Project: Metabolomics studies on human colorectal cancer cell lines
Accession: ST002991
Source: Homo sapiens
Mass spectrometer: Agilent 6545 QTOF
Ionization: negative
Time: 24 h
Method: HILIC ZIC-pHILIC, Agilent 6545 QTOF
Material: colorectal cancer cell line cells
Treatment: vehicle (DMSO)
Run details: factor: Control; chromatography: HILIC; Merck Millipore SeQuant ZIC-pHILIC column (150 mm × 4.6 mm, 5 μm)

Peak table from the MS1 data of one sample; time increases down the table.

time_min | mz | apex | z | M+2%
3.95 | 300.181 | 2.7e3 | - | -
3.95 | 855.503 | 2.5e3 | - | -
3.96 | 272.186 | 6.5e3 | - | -
3.96 | 345.190 | 5.4e3 | - | -
3.96 | 771.571 | 2.7e3 | - | -
3.96 | 173.134 | 2.7e3 | - | -
3.98 | 584.355 | 4.6e3 | - | -
3.98 | 272.206 | 3.3e3 | - | -
3.98 | 256.209 | 2.7e3 | - | -
3.98 | 583.342 | 2.7e3 | - | -
3.98 | 435.251 | 2.3e3 | - | -
3.99 | 313.165 | 6.6e3 | - | -
3.99 | 343.211 | 5.1e3 | - | -
3.99 | 120.053 | 4.4e3 | - | -
3.99 | 841.545 | 3.4e3 | - | -
3.99 | 862.652 | 2.9e3 | - | -
3.99 | 271.227 | 2.5e3 | - | -
3.99 | 794.980 | 2.2e3 | - | -
4.00 | 267.179 | 3.9e3 | - | -
4.01 | 173.118 | 5.9e3 | - | -
4.01 | 770.597 | 2.7e3 | - | -
4.01 | 314.269 | 2.6e3 | - | -
4.01 | 437.265 | 2.5e3 | - | -
4.01 | 850.546 | 2.3e3 | - | -
4.01 | 498.271 | 2.2e3 | - | -
4.01 | 585.293 | 2.1e3 | - | -
4.02 | 479.297 | 3.2e3 | - | -
4.02 | 250.979 | 2.7e3 | - | -
4.02 | 342.236 | 2.2e3 | - | -
4.02 | 688.488 | 2.2e3 | - | -
4.03 | 807.567 | 5.8e3 | - | -
4.03 | 301.159 | 5.7e3 | - | -
4.03 | 556.350 | 4.6e3 | - | -
4.03 | 321.214 | 3.1e3 | - | -
4.03 | 421.225 | 2.9e3 | - | -
4.03 | 359.206 | 2.7e3 | - | -
4.03 | 481.311 | 2.4e3 | - | -
4.03 | 241.215 | 2.3e3 | - | -
4.03 | 302.196 | 2.2e3 | - | -
4.04 | 223.170 | 6.8e3 | - | -
4.04 | 199.098 | 2.7e3 | - | -
4.04 | 343.236 | 2.7e3 | - | -
4.04 | 268.164 | 2.1e3 | - | -
4.05 | 560.899 | 4.7e3 | - | -
4.05 | 500.278 | 4.4e3 | - | -
4.05 | 337.165 | 2.7e3 | - | -
4.07 | 554.309 | 2.9e3 | - | -
4.07 | 435.087 | 2.1e3 | - | -
4.08 | 582.341 | 6.9e3 | - | -
4.08 | 644.988 | 2.7e3 | - | -
4.09 | 271.140 | 3.7e3 | - | -
4.09 | 239.092 | 3.3e3 | - | -
4.09 | 671.469 | 2.6e3 | - | -
4.09 | 882.523 | 2.6e3 | - | -
4.09 | 314.195 | 2.5e3 | - | -
4.10 | 478.317 | 4.7e3 | - | -
4.10 | 436.282 | 4.5e3 | - | -
4.11 | 556.325 | 9.2e3 | - | -
4.11 | 225.149 | 4.3e3 | - | -
4.11 | 807.587 | 4.2e3 | - | -
4.11 | 462.298 | 2.4e3 | - | -
4.12 | 464.312 | 3.4e3 | - | -
4.12 | 492.344 | 2.6e3 | - | -
4.12 | 421.252 | 2.2e3 | - | -
4.12 | 285.206 | 2.1e3 | - | -
4.13 | 480.309 | 7.8e3 | - | -
4.13 | 225.168 | 2.5e3 | - | -
4.13 | 500.303 | 2.3e3 | - | -
4.14 | 478.294 | 9.3e3 | - | -
4.14 | 295.181 | 2.1e3 | - | -
4.16 | 738.510 | 4.5e3 | - | -
4.16 | 557.328 | 3.1e3 | - | -
4.16 | 450.268 | 2.3e3 | - | -
4.17 | 243.197 | 9.5e3 | - | -
4.17 | 834.576 | 6.5e3 | - | -
4.17 | 807.570 | 4.0e3 | - | -
4.17 | 671.461 | 3.0e3 | - | -
4.17 | 562.898 | 2.3e3 | - | -
4.18 | 494.994 | 4.1e3 | - | -
4.18 | 450.262 | 2.8e3 | - | -
4.19 | 772.570 | 3.0e3 | - | -
4.19 | 203.146 | 2.4e3 | - | -
4.19 | 270.168 | 2.2e3 | - | -
4.19 | 235.007 | 2.1e3 | - | -
4.20 | 730.538 | 2.6e3 | - | -
4.20 | 217.144 | 2.4e3 | - | -
4.21 | 309.191 | 8.8e3 | - | -
4.21 | 250.976 | 2.4e3 | - | -
4.22 | 331.200 | 2.2e3 | - | -
4.23 | 329.197 | 5.4e3 | - | -
4.23 | 554.313 | 2.8e3 | - | -
4.23 | 859.566 | 2.2e3 | - | -
4.25 | 894.942 | 3.4e3 | - | -
4.25 | 452.278 | 2.9e3 | - | -
4.25 | 808.574 | 2.4e3 | - | -
4.25 | 436.306 | 2.2e3 | - | -
4.25 | 860.607 | 2.2e3 | - | -
4.26 | 171.102 | 3.1e3 | - | -
4.26 | 673.488 | 2.3e3 | - | -
4.26 | 340.203 | 2.1e3 | - | -
4.27 | 644.958 | 5.6e3 | - | -
4.27 | 394.998 | 4.7e3 | - | -
4.27 | 714.503 | 4.5e3 | - | -
4.27 | 344.999 | 3.9e3 | - | -
4.27 | 113.060 | 3.1e3 | - | -
4.27 | 481.314 | 2.7e3 | - | -
4.27 | 201.112 | 2.6e3 | - | -
4.27 | 431.226 | 2.5e3 | - | -
4.27 | 288.180 | 2.4e3 | - | -
4.28 | 847.634 | 7.4e3 | - | -
4.29 | 120.053 | 5.6e3 | - | -
4.29 | 329.192 | 4.2e3 | - | -
4.29 | 808.505 | 2.2e3 | - | -
4.30 | 66.010 | 6.3e3 | - | -
4.30 | 444.996 | 4.7e3 | - | -
4.30 | 240.160 | 3.1e3 | - | -
4.30 | 66.020 | 3.1e3 | - | -
4.30 | 295.002 | 2.9e3 | - | -
4.30 | 307.165 | 2.8e3 | - | -
4.30 | 211.131 | 2.7e3 | - | -
4.31 | 311.188 | 7.6e3 | - | -
4.31 | 239.158 | 6.6e3 | - | -
4.31 | 271.151 | 2.7e3 | - | -
4.31 | 286.166 | 2.2e3 | - | -
4.31 | 141.924 | 2.1e3 | - | -
4.33 | 361.186 | 3.4e3 | - | -
4.33 | 331.000 | 2.9e3 | - | -
4.33 | 197.082 | 2.5e3 | - | -
4.33 | 702.537 | 2.4e3 | - | -
4.33 | 409.229 | 2.1e3 | - | -
4.33 | 279.179 | 2.1e3 | - | -
4.34 | 281.002 | 4.4e3 | - | -
4.34 | 373.082 | 3.4e3 | - | -
4.34 | 225.110 | 3.4e3 | - | -
4.34 | 99.045 | 3.0e3 | - | -
4.34 | 287.166 | 2.7e3 | - | -
4.34 | 730.549 | 2.2e3 | - | -
4.35 | 240.100 | 4.5e3 | - | -
4.35 | 301.122 | 4.2e3 | - | -
4.35 | 245.003 | 3.9e3 | - | -
4.35 | 359.201 | 2.7e3 | - | -
4.35 | 430.243 | 2.4e3 | - | -
4.35 | 329.115 | 2.4e3 | - | -
4.35 | 269.172 | 2.2e3 | - | -
4.36 | 258.170 | 9.9e3 | 1 | -
4.36 | 258.189 | 4.4e3 | - | -
4.36 | 594.988 | 2.9e3 | - | -
4.37 | 272.188 | 3.9e3 | - | -
4.37 | 265.147 | 3.7e3 | - | -
4.37 | 213.112 | 3.6e3 | - | -
4.37 | 272.150 | 2.9e3 | - | -
4.37 | 265.169 | 2.4e3 | - | -
4.38 | 205.108 | 6.0e3 | - | -
4.38 | 225.089 | 4.5e3 | - | -
4.38 | 205.125 | 3.2e3 | - | -
4.38 | 269.161 | 2.4e3 | - | -
4.38 | 167.107 | 2.4e3 | - | -
4.38 | 257.157 | 2.2e3 | - | -
4.38 | 236.192 | 2.2e3 | - | -
4.39 | 244.175 | 5.4e3 | - | -
4.39 | 714.545 | 5.4e3 | - | -
4.39 | 236.173 | 4.5e3 | - | -
4.39 | 199.097 | 3.9e3 | - | -
4.39 | 223.188 | 3.1e3 | - | -
4.39 | 271.189 | 2.8e3 | - | -
4.40 | 317.159 | 6.5e3 | - | -
4.40 | 835.569 | 5.6e3 | - | -
4.40 | 255.252 | 4.9e3 | - | -
4.40 | 833.559 | 3.1e3 | - | -
4.40 | 241.107 | 2.8e3 | - | -
4.42 | 255.159 | 5.6e3 | - | -
4.42 | 295.002 | 2.6e3 | - | -
4.42 | 843.589 | 2.5e3 | - | -
4.42 | 262.144 | 2.4e3 | - | -
4.42 | 886.581 | 2.1e3 | - | -
4.43 | 315.201 | 6.5e3 | 1 | -
4.43 | 494.994 | 4.4e3 | - | -
4.43 | 175.097 | 3.9e3 | - | -
4.45 | 243.123 | 4.4e3 | - | -
4.46 | 700.558 | 3.7e3 | - | -
4.46 | 331.199 | 2.1e3 | - | -
4.47 | 129.055 | 6.8e3 | - | -
4.47 | 872.596 | 2.8e3 | - | -
4.48 | 381.176 | 6.8e3 | 1 | -
4.48 | 381.199 | 4.5e3 | - | -
4.48 | 189.130 | 4.3e3 | - | -
4.48 | 331.176 | 3.7e3 | - | -
4.48 | 129.070 | 3.5e3 | - | -
4.48 | 401.171 | 2.3e3 | - | -
4.48 | 312.172 | 2.3e3 | - | -
4.48 | 115.076 | 2.3e3 | - | -
4.48 | 155.086 | 2.3e3 | - | -
4.49 | 189.113 | 8.0e3 | - | -
4.49 | 526.349 | 4.0e3 | - | -
4.49 | 359.169 | 3.6e3 | - | -
4.49 | 87.009 | 3.0e3 | - | -
4.49 | 1030.351 | 2.3e3 | - | -
4.49 | 111.001 | 2.3e3 | - | -
4.51 | 303.165 | 9.5e3 | - | -
4.51 | 301.163 | 7.4e3 | - | -
